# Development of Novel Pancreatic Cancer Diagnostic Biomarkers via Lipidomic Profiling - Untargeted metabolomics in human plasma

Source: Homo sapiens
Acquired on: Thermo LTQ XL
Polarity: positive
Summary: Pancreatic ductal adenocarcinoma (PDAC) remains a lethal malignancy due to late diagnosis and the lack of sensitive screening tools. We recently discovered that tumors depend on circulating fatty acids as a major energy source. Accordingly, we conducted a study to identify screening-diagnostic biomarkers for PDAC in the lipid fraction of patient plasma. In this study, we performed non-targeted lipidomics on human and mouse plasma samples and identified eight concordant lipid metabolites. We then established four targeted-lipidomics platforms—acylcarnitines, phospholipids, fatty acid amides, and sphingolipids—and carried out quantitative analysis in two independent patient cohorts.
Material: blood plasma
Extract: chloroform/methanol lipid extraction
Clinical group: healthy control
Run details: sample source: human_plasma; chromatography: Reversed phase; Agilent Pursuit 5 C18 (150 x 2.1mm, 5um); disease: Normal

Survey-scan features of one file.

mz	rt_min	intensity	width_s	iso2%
675.541	5.72	1.6e6	5	-
701.556	5.85	1.8e6	6	-
442.352	5.87	2.5e6	5	-
302.143	5.90	4.2e5	11	-
258.278	5.91	2.2e7	26	-
149.023	5.92	4.5e5	13	-
536.429	5.94	4.0e5	4	-
426.356	5.97	7.3e5	14	-
730.535	5.99	4.3e5	4	-
689.556	6.02	4.8e5	4	-
756.552	6.06	3.6e5	3	-
368.351	6.06	2.6e5	9	-
135.101	6.11	2.1e5	4	-
780.552	6.13	6.6e5	6	-
143.045	6.18	2.4e5	14	-
185.092	6.20	3.6e5	20	-
782.567	6.21	3.9e5	5	-
663.451	6.26	3.2e5	6	-
703.572	6.28	2.7e6	6	10
135.101	6.31	1.1e5	3	-
806.566	6.37	5.1e5	7	-
494.564	6.42	2.3e5	11	-
732.552	6.42	1.8e5	3	-
782.567	6.46	6.7e5	6	-
379.353	6.51	3.2e6	7	-
758.566	6.60	8.9e5	10	-
759.570	6.63	4.1e5	10	-
259.281	6.72	6.1e5	12	-
135.101	6.72	1.4e5	10	-
209.051	6.72	2.9e5	15	-
143.045	6.76	2.6e5	12	-
272.293	6.77	2.4e5	12	-
195.035	6.77	2.3e5	13	-
808.581	6.77	1.9e5	3	-
185.092	6.78	4.0e5	14	-
279.158	6.88	2.6e6	11	-
784.582	6.88	1.0e6	5	-
259.200	6.88	6.8e5	6	-
792.587	6.88	3.4e5	3	-
810.599	6.90	3.9e5	3	-
742.572	6.91	1.2e6	6	-
369.349	6.93	5.3e5	4	-
768.587	6.96	1.3e6	5	-
772.582	6.96	4.6e5	4	-
61.064	6.97	2.6e6	13	-
301.140	6.98	2.8e6	10	-
259.189	6.98	7.1e5	5	-
794.603	6.98	7.0e5	3	-
281.171	6.98	5.2e5	11	-
205.085	6.98	4.6e5	11	-
731.603	7.01	3.2e5	4	-
83.046	7.01	6.8e5	27	-
185.092	7.01	3.8e5	7	-
760.583	7.12	9.0e5	9	11
810.597	7.25	4.9e5	7	-
259.271	7.25	2.8e5	6	-
259.281	7.26	2.9e5	11	-
205.085	7.26	1.5e5	14	-
135.101	7.27	1.3e5	15	-
280.161	7.28	1.4e5	6	-
788.605	7.31	1.2e5	3	-
786.598	7.34	8.2e5	14	-
143.046	7.38	3.3e5	7	-
157.061	7.38	1.4e5	3	-
115.014	7.39	1.4e5	5	-
100.998	7.39	1.2e5	3	-
259.201	7.47	5.4e5	5	-
272.294	7.52	6.2e5	33	-
259.262	7.52	3.9e5	11	-
302.143	7.53	4.5e5	9	-
309.202	7.53	3.0e5	5	-
157.083	7.55	3.0e5	12	-
149.023	7.55	3.2e5	8	-
812.613	7.64	3.8e5	8	-
421.399	7.66	3.0e5	5	-
480.512	7.70	1.1e6	12	-
143.045	7.70	3.7e5	6	-
185.092	7.72	5.9e5	10	-
157.083	7.75	3.8e5	10	-
309.202	7.75	3.4e5	7	-
301.140	7.76	3.3e6	13	-
281.171	7.78	7.4e5	14	-
302.143	7.79	5.6e5	13	-
279.158	7.81	4.2e6	19	-
205.085	7.81	7.9e5	17	-
391.283	7.82	3.1e5	10	-
149.023	7.84	4.9e5	17	-
259.189	7.88	1.2e6	33	-
280.161	7.88	7.4e5	17	-
135.101	7.88	2.7e5	8	-
195.035	7.89	3.7e5	47	-
759.635	7.94	6.2e5	6	-
104.114	7.95	2.3e5	3	-
143.047	8.00	5.7e5	14	-
115.014	8.00	2.6e5	2	-
788.615	8.04	5.4e5	9	-
785.651	8.12	2.5e5	5	-
143.067	8.13	2.7e5	5	-
115.014	8.13	2.4e5	4	-
811.666	8.18	4.6e5	9	-
